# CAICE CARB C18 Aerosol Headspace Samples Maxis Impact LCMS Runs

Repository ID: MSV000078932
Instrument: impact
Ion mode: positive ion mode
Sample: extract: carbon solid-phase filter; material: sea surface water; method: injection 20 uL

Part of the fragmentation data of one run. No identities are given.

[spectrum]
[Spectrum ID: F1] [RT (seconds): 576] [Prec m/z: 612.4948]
133.086 [39]
239.096 [26]
282.279 [100]
299.058 [29]
299.309 [28]
310.313 [77]
327.340 [45]
355.071 [38]
357.063 [27]
565.564 [31]

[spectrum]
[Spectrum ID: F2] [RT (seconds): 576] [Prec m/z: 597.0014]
104.997 [40]
129.992 [14]
184.887 [20]
186.997 [100]
207.222 [15]
269.003 [36]
310.321 [17]
348.897 [24]
412.844 [14]
540.845 [14]

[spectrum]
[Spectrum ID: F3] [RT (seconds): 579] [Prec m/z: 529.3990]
129.988 [94]
176.024 [67]
184.892 [54]
186.993 [100]
226.874 [63]
228.984 [91]
294.006 [79]
334.196 [53]
371.199 [62]
456.064 [62]

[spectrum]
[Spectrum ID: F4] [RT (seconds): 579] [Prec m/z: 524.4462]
104.990 [23]
133.085 [27]
133.124 [14]
177.108 [30]
184.894 [29]
187.000 [18]
191.031 [14]
316.993 [14]
381.305 [14]
522.602 [100]

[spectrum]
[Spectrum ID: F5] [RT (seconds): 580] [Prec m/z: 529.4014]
95.094 [8]
134.097 [8]
172.998 [6]
183.090 [7]
187.003 [14]
282.939 [6]
301.212 [7]
371.276 [7]
385.174 [8]
529.407 [100]

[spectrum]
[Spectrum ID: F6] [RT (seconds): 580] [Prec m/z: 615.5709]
184.894 [14]
266.896 [18]
268.998 [26]
307.890 [10]
346.784 [15]
367.047 [12]
506.153 [13]
612.737 [12]
613.561 [11]
615.578 [100]

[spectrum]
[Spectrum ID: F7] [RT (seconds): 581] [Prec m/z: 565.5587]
129.991 [13]
177.111 [19]
254.979 [13]
282.284 [53]
284.847 [12]
300.313 [12]
310.318 [100]
313.146 [14]
323.159 [19]
327.335 [30]

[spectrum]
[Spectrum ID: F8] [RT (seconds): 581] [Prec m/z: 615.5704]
129.995 [76]
186.991 [100]
240.099 [93]
268.996 [77]
290.965 [74]
299.069 [92]
357.079 [69]
370.304 [76]
450.997 [84]
540.554 [76]

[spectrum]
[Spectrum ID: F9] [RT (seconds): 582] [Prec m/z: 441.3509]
104.990 [43]
129.993 [46]
184.890 [100]
185.149 [61]
185.902 [45]
227.957 [44]
267.085 [43]
277.063 [43]
384.769 [43]
423.342 [43]

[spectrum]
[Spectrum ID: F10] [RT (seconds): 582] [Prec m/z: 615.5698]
106.947 [8]
186.993 [15]
199.074 [9]
224.088 [11]
226.871 [12]
245.112 [9]
269.005 [12]
304.896 [8]
583.857 [11]
615.578 [100]

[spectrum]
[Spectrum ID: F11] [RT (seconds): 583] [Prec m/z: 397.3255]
112.047 [8]
129.987 [17]
149.023 [8]
182.931 [11]
184.911 [8]
205.154 [8]
229.162 [8]
231.071 [9]
357.231 [9]
397.329 [100]

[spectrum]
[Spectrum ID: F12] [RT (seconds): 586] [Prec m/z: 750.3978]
127.114 [6]
184.896 [6]
265.220 [6]
709.380 [100]
709.501 [6]
710.383 [30]
710.655 [6]
711.384 [56]
712.383 [19]
713.396 [6]

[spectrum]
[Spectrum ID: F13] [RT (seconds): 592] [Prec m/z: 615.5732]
133.084 [18]
144.078 [11]
166.084 [10]
177.107 [18]
251.140 [10]
269.004 [13]
350.948 [10]
455.337 [10]
576.895 [12]
615.580 [100]

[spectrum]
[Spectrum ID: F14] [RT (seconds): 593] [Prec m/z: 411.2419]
104.995 [15]
109.030 [10]
129.047 [10]
249.174 [10]
329.244 [100]
329.689 [9]
330.250 [32]
331.247 [8]
369.123 [12]
370.128 [11]

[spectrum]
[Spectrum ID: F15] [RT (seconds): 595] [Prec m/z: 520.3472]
184.888 [90]
186.997 [46]
251.046 [74]
307.114 [100]
363.174 [79]
364.172 [58]
419.237 [59]
420.239 [76]
517.305 [41]
518.338 [45]

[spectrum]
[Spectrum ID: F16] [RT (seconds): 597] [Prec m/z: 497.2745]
104.992 [8]
177.115 [13]
186.999 [17]
188.112 [9]
385.154 [9]
441.218 [40]
442.216 [10]
494.565 [13]
495.572 [13]
497.281 [100]

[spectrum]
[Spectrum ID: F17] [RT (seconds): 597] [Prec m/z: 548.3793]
144.071 [84]
155.102 [75]
166.095 [86]
199.135 [89]
243.156 [75]
271.176 [78]
289.153 [75]
385.170 [100]
406.255 [88]
545.484 [100]

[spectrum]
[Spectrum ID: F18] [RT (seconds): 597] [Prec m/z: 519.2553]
184.895 [1]
251.048 [2]
307.109 [5]
308.116 [2]
363.172 [10]
364.177 [3]
419.233 [4]
475.296 [2]
494.031 [1]
519.261 [100]

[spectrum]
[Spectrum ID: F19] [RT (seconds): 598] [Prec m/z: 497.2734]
271.159 [4]
334.152 [4]
366.182 [6]
413.323 [5]
441.217 [26]
441.290 [5]
442.221 [11]
443.213 [6]
495.565 [7]
497.279 [100]

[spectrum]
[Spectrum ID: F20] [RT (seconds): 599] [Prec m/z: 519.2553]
104.994 [1]
251.048 [2]
307.109 [6]
357.139 [1]
363.172 [10]
364.176 [3]
419.233 [2]
420.237 [1]
517.372 [2]
519.263 [100]

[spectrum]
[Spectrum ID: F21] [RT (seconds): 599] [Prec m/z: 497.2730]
186.998 [15]
268.996 [9]
298.915 [7]
357.035 [7]
365.174 [9]
431.857 [7]
441.217 [42]
442.214 [20]
494.563 [8]
497.280 [100]

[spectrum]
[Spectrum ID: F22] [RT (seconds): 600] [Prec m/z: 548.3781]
95.086 [41]
184.890 [57]
266.903 [41]
324.858 [53]
385.174 [48]
492.901 [56]
504.330 [41]
545.407 [100]
546.374 [43]
546.597 [55]

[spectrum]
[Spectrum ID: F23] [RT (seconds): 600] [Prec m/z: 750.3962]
144.081 [9]
186.130 [8]
269.004 [14]
519.259 [17]
566.124 [8]
685.432 [8]
709.383 [100]
710.382 [59]
711.379 [83]
712.378 [25]

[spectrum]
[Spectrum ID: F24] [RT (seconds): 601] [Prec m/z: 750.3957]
186.994 [10]
215.148 [7]
519.259 [9]
565.136 [8]
695.335 [9]
709.384 [100]
710.380 [48]
711.381 [64]
712.395 [22]
713.387 [9]

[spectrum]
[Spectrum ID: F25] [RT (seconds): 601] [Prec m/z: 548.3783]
120.065 [68]
124.083 [62]
129.986 [60]
156.987 [55]
159.160 [64]
183.104 [52]
377.185 [54]
385.175 [100]
386.190 [71]
422.266 [62]

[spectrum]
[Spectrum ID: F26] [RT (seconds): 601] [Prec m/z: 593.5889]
122.096 [22]
184.896 [16]
186.996 [19]
268.999 [26]
309.327 [16]
310.314 [100]
311.320 [21]
327.345 [30]
328.350 [25]
553.911 [15]

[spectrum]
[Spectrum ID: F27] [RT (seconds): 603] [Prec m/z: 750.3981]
175.138 [9]
229.216 [9]
266.906 [9]
519.273 [17]
685.439 [8]
709.381 [100]
710.386 [59]
710.482 [8]
711.381 [81]
712.379 [22]

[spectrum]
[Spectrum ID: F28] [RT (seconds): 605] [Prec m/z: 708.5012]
439.203 [17]
440.211 [12]
495.264 [88]
496.267 [25]
551.329 [99]
552.331 [36]
607.389 [100]
608.392 [49]
663.453 [66]
664.458 [41]

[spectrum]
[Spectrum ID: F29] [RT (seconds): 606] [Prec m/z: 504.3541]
184.891 [16]
235.050 [34]
268.996 [18]
291.115 [45]
292.122 [14]
292.127 [15]
347.178 [100]
348.177 [38]
403.237 [25]
502.397 [11]

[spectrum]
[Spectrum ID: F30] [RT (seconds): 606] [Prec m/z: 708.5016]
439.205 [10]
495.264 [60]
496.266 [23]
551.329 [76]
552.331 [26]
607.390 [100]
608.391 [50]
663.452 [74]
664.461 [43]
665.459 [12]
